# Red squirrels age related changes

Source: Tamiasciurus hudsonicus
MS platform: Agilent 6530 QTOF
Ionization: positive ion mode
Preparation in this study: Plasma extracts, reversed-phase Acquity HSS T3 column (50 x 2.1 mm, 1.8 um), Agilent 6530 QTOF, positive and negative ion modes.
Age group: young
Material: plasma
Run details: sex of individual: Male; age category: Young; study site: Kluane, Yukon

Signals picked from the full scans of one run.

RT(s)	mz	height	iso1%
1534	792.585	9.2e3	55
1535	98.962	3.0e3	-
1535	214.988	2.7e3	-
1535	383.757	9.5e3	41
1535	840.615	3.5e3	-
1535	783.571	3.5e3	-
1535	155.003	3.0e3	-
1535	97.969	2.4e3	-
1536	419.785	8.8e3	59
1536	127.957	8.8e3	-
1536	182.972	5.2e3	-
1536	781.590	3.2e3	-
1536	862.627	7.8e3	52
1536	633.311	3.8e3	50
1536	829.088	3.2e3	76
1536	670.563	2.6e3	36
1537	861.611	4.7e3	-
1537	884.603	3.7e3	-
1537	185.988	2.9e3	-
1537	885.595	2.8e3	-
1537	369.352	5.8e3	29
1537	892.551	4.3e3	55
1537	126.986	3.9e3	-
1537	953.543	2.5e3	-
1538	695.573	7.0e3	53
1538	669.558	5.3e3	-
1538	174.958	5.1e3	-
1538	844.612	4.9e3	61
1538	589.480	3.8e3	47
1538	902.568	2.9e3	-
1538	147.953	2.8e3	-
1538	826.086	2.4e3	-
1539	133.930	3.2e3	-
1539	827.607	3.1e3	-
1539	205.988	3.0e3	-
1539	176.953	3.0e3	-
1539	827.094	2.9e3	-
1539	110.009	2.8e3	-
1539	417.787	1.4e4	47
1539	605.314	5.8e3	42
1539	427.775	3.6e3	50
1539	868.565	2.6e3	71
1539	880.556	2.4e3	67
1540	426.777	7.2e3	52
1540	823.090	3.4e3	83
1541	776.557	1.5e4	49
1541	812.087	5.9e3	-
1541	820.084	4.4e3	65
1541	791.068	5.0e3	-
1541	396.764	3.9e3	58
1542	785.651	1.5e4	-
1542	341.180	3.8e3	25
1542	816.082	3.1e3	-
1543	816.576	8.9e3	78
1544	809.088	5.4e3	-
1544	815.582	3.2e3	-
1545	800.097	6.9e3	35
1545	421.772	4.8e3	-
1545	816.072	2.4e3	-
1546	405.790	5.9e3	48
1546	810.081	2.4e3	-
1546	787.061	2.4e3	-
1546	339.183	8.4e3	23
1546	415.781	2.8e3	51
1546	833.093	2.5e3	-
1547	414.785	8.0e3	34
1547	779.068	4.7e3	32
1547	841.610	2.7e3	-
1547	415.284	2.6e3	-
1547	860.614	1.3e4	-
1547	768.551	5.3e3	51
1547	435.284	4.5e3	67
1547	438.794	3.1e3	54
1547	805.675	2.7e3	-
1548	384.766	7.0e3	50
1549	872.569	3.7e3	63
1549	819.105	3.1e3	73
1549	786.604	1.1e4	55
1549	425.310	6.6e3	68
1549	819.609	6.0e3	-
1549	890.544	3.2e3	-
1549	822.111	2.7e3	71
1550	835.626	6.6e3	-
1550	822.627	9.3e3	53
1550	878.581	4.4e3	55
1550	784.605	3.8e3	-
1550	929.544	3.5e3	85
1551	761.644	6.6e3	58
1551	605.314	3.9e3	-
1551	188.978	2.4e3	-
1551	868.560	7.0e3	60
1551	844.613	4.5e3	63
1551	505.424	3.5e3	-
1552	783.614	4.3e3	-
1552	639.495	3.3e3	46
1552	689.526	3.2e3	-
1552	780.577	5.2e3	58
1552	147.953	2.8e3	-
1552	666.517	2.7e3	-
1552	762.636	2.5e3	-
1553	842.602	7.8e3	52
1553	370.354	2.6e3	-
1553	884.601	2.4e3	-
1553	820.618	1.2e4	52
1553	776.590	3.9e3	-
1554	760.609	5.1e3	-
1554	825.619	3.3e3	-
1554	685.551	3.0e3	50
1554	535.380	2.6e3	-
1555	826.630	9.2e3	57
1555	848.620	7.8e3	-
1555	782.588	5.7e3	-
1555	855.722	2.6e3	-
1555	778.575	1.1e4	52
1555	800.573	6.3e3	49
1556	406.301	3.3e3	65
1556	855.702	2.5e3	-
1556	185.110	2.3e3	-
1556	818.607	7.5e3	-
1556	832.595	6.0e3	-
1556	849.625	4.9e3	-
1556	850.628	4.5e3	-
1556	872.604	4.1e3	59
1556	852.701	3.8e3	-
1556	783.594	2.7e3	-
1557	575.503	9.0e3	43
1557	610.540	8.1e3	46
1557	824.101	2.7e3	-
1557	316.234	2.5e3	-
1558	909.546	2.4e3	-
1558	834.606	6.4e3	-
1558	823.606	3.8e3	-
1559	834.099	3.6e3	46
1559	956.555	3.0e3	-
1559	365.198	2.5e3	-
1560	904.594	4.4e3	63
1560	898.583	3.4e3	56
1560	843.090	2.3e3	-
1560	894.572	8.9e3	54
1560	435.782	3.0e3	-
1560	906.550	2.8e3	70
1560	936.539	2.4e3	-
1561	619.294	1.2e4	48
1561	955.556	3.8e3	-
1561	916.555	2.9e3	67
1562	918.562	3.2e3	56
1562	438.791	3.1e3	75
1562	185.988	3.4e3	-
1563	438.795	2.9e3	-
1563	910.541	2.7e3	-
1563	784.588	2.4e3	-
1564	419.307	2.6e3	-
1565	787.624	4.0e3	-
1565	185.110	2.5e3	-
1565	821.639	8.9e3	-
1565	809.599	4.0e3	-
1566	802.632	7.0e3	-
1566	822.639	1.1e4	47
1566	844.620	6.7e3	65
1566	837.106	4.4e3	-
1566	897.690	3.4e3	-
1567	647.326	4.9e3	44
1567	648.587	3.3e3	43
1568	806.646	1.4e4	48
1568	182.971	6.8e3	-
1568	139.982	2.9e3	-
1568	784.630	2.4e3	61
1569	780.586	1.0e4	58
1569	920.745	2.7e3	49
1569	886.625	5.2e3	67
1570	147.954	3.2e3	-
1570	185.113	2.9e3	-
1570	604.510	2.8e3	-
1570	587.547	2.6e3	42
1570	761.598	3.5e3	56
1571	864.649	8.1e3	55
1571	812.624	4.9e3	-
1571	798.635	1.1e4	-
1572	594.582	1.2e4	47
1572	576.572	8.1e3	42
1572	665.584	7.2e3	35
1572	715.467	2.5e3	-
1572	619.530	1.2e4	46
1572	756.590	8.6e3	51
1572	787.617	5.0e3	-
1572	699.476	4.9e3	63
1572	675.453	3.9e3	-
1572	703.491	3.8e3	-
1572	339.290	3.0e3	-
1572	337.273	2.7e3	-
1573	329.242	9.4e3	43
1573	650.572	6.1e3	55
1573	760.586	3.3e3	-
1573	709.503	3.1e3	48
1573	664.589	1.5e4	-
1573	748.623	1.5e4	55
1573	714.453	4.4e3	62
1574	772.619	9.6e3	61
1574	657.487	4.0e3	-
1574	547.388	2.6e3	-
1574	770.605	5.9e3	53
1574	691.533	4.7e3	52
1574	706.578	2.6e3	-
1575	799.662	1.4e4	56
1575	795.604	2.4e3	-
1576	752.558	7.3e3	51
1576	214.988	3.2e3	-
1576	824.620	1.5e4	56
1576	648.527	3.4e3	49
1576	834.630	2.8e3	-
1577	832.658	9.8e3	60
1577	840.648	8.8e3	58
1577	862.629	5.5e3	53
1577	384.766	3.4e3	43
1577	420.793	3.0e3	67
1577	139.984	2.7e3	-
1577	676.556	2.7e3	-
1578	809.604	2.9e3	-
1578	827.691	2.4e3	-
1579	853.725	1.5e4	-
1579	205.987	3.8e3	-
1579	851.710	1.1e4	-
1579	879.733	2.9e3	-
1579	893.736	2.8e3	-
1579	187.984	2.4e3	-
1580	569.381	4.1e3	-
1580	819.692	2.6e3	-
1580	665.522	6.5e3	50
1581	852.711	6.9e3	-
1581	615.505	4.4e3	-
1581	855.733	3.7e3	-
1581	305.019	2.9e3	-
1581	707.565	2.8e3	63
1581	701.554	2.6e3	-
1581	924.796	2.4e3	-
1582	928.745	1.1e4	-
1582	290.927	2.9e3	-
1582	660.561	2.8e3	58
1582	854.728	8.5e3	-
1582	825.661	3.2e3	-
1582	185.108	2.9e3	-
1582	144.975	2.4e3	-
1583	690.612	5.1e3	-
1583	689.572	3.7e3	-
1583	683.573	2.9e3	-
1583	653.494	2.5e3	-
1584	904.743	4.8e3	67
1584	370.355	4.8e3	-
1584	881.753	2.4e3	-
1584	897.702	1.3e4	64
1584	877.728	8.6e3	63
1584	475.310	3.2e3	-
1584	930.762	3.0e3	-
1584	827.703	2.8e3	-
1584	691.601	2.7e3	-
1584	909.781	2.5e3	-
1584	272.949	2.4e3	-
1585	875.721	3.0e3	-
1585	896.767	2.9e3	-
1586	497.281	3.2e3	42
1586	144.065	2.5e3	-
1586	290.926	2.6e3	-
1587	139.982	2.5e3	-
1588	188.979	3.0e3	-
1588	605.315	5.2e3	43
1588	825.641	4.3e3	-
1588	406.796	4.2e3	48
1588	832.600	2.8e3	-
1588	872.609	2.5e3	-
1588	167.066	2.4e3	-
1588	799.641	2.4e3	-
1589	867.612	5.2e3	-
1589	841.653	4.9e3	-
1589	868.605	3.6e3	-
1589	422.298	2.7e3	-
1589	144.971	2.5e3	-
1589	862.629	8.8e3	63
1589	846.636	5.3e3	59
1589	806.624	3.5e3	71
1589	871.617	3.0e3	-
1589	928.577	2.6e3	81
1590	754.573	9.6e3	51
1590	882.591	8.8e3	71
1590	909.570	3.8e3	-
1590	592.499	3.7e3	-
1590	185.109	2.9e3	-
1590	442.811	2.9e3	65
1590	807.138	2.6e3	96
1590	385.772	3.4e3	56
1590	869.613	3.2e3	-
1590	834.608	2.3e3	-
1591	782.594	5.1e3	54
1591	804.590	2.9e3	79
1591	591.497	1.0e4	-
1593	629.512	8.8e3	44
1593	642.529	4.6e3	-
1593	832.632	3.1e3	-
1594	995.660	4.7e3	74
1595	875.707	4.1e3	-
1595	780.580	3.3e3	54
1595	185.105	2.5e3	-
1595	619.295	3.6e3	48
1595	414.794	3.3e3	57
1596	870.584	3.0e3	-
1597	832.634	3.5e3	-
1597	436.306	3.4e3	54
1597	874.627	2.9e3	-
1597	908.606	9.0e3	71
1598	435.306	6.0e3	48
1598	935.594	2.7e3	74
1598	887.608	2.4e3	-
1598	893.636	5.1e3	71
1598	434.306	2.5e3	52
1599	910.600	3.2e3	44
1599	833.634	2.5e3	-
1599	691.531	1.0e4	52
1600	605.475	3.6e3	49
1600	888.639	3.9e3	-
1601	852.697	6.2e3	-
1602	850.637	3.5e3	-
1602	889.678	2.6e3	-
1602	756.591	2.5e3	75
1602	866.694	4.7e3	-
1603	851.703	5.0e3	-
1603	717.554	2.5e3	-
1603	662.605	1.2e4	44
1603	893.731	2.9e3	-
1604	828.662	5.7e3	58
1604	892.741	4.4e3	-
1604	896.766	3.4e3	-
1604	867.692	3.1e3	-
1605	820.664	6.3e3	54
1605	843.672	2.5e3	61
1605	641.602	4.8e3	-
1605	810.604	3.7e3	-
1605	788.641	3.6e3	-
1605	750.553	3.3e3	40
1606	317.242	4.8e3	38
1606	633.490	2.5e3	-
1607	612.557	1.1e4	44
1607	640.599	1.1e4	-
1607	749.551	5.5e3	-
1607	626.572	3.5e3	-
1607	641.593	5.2e3	33
1608	139.982	2.6e3	-
1609	824.655	3.2e3	70
1609	428.302	2.5e3	-
1609	838.634	1.3e4	57
1610	774.615	2.5e3	-
1610	427.801	4.6e3	-
1611	630.580	6.8e3	52
1611	782.597	3.5e3	59
1611	305.018	3.1e3	-
1611	185.111	2.9e3	-
1611	655.528	4.4e3	41
1611	567.352	2.7e3	39
1611	144.969	2.3e3	-
1613	662.590	3.1e3	-
1614	854.719	3.3e3	-
1614	721.573	2.8e3	53
1614	889.733	2.5e3	-
1615	688.619	6.7e3	50
1615	898.754	3.3e3	61
1615	691.574	2.5e3	-
1615	144.972	2.3e3	-
1616	272.949	2.5e3	-
1617	800.654	4.4e3	72
1617	920.745	4.0e3	43
1617	924.797	3.0e3	-
1617	147.954	2.8e3	-
1617	925.765	2.6e3	73
1617	697.581	5.5e3	-
1618	758.591	4.5e3	52
1618	167.068	3.2e3	-
1618	876.717	8.5e3	-
1618	919.735	5.3e3	-
1618	881.751	2.8e3	58
1619	891.739	6.4e3	-
1619	631.499	2.7e3	-
1619	839.695	5.0e3	57
1619	850.679	3.6e3	-
1619	683.572	3.2e3	51
1619	214.987	3.1e3	-
1619	707.571	2.8e3	-
1619	631.492	2.7e3	48
1620	569.386	2.3e3	-
1622	182.971	6.7e3	-
1622	147.952	2.9e3	-
1622	840.702	2.6e3	54
1624	601.341	1.3e4	35
1624	789.680	5.9e3	57
1624	655.530	4.9e3	-
1624	763.180	6.1e3	77
1624	758.222	5.8e3	73
1625	711.542	2.4e3	51
1625	339.289	6.7e3	31
1625	701.489	4.2e3	60
1625	705.503	3.4e3	52
1625	621.545	3.3e3	46
1626	330.251	8.6e3	48
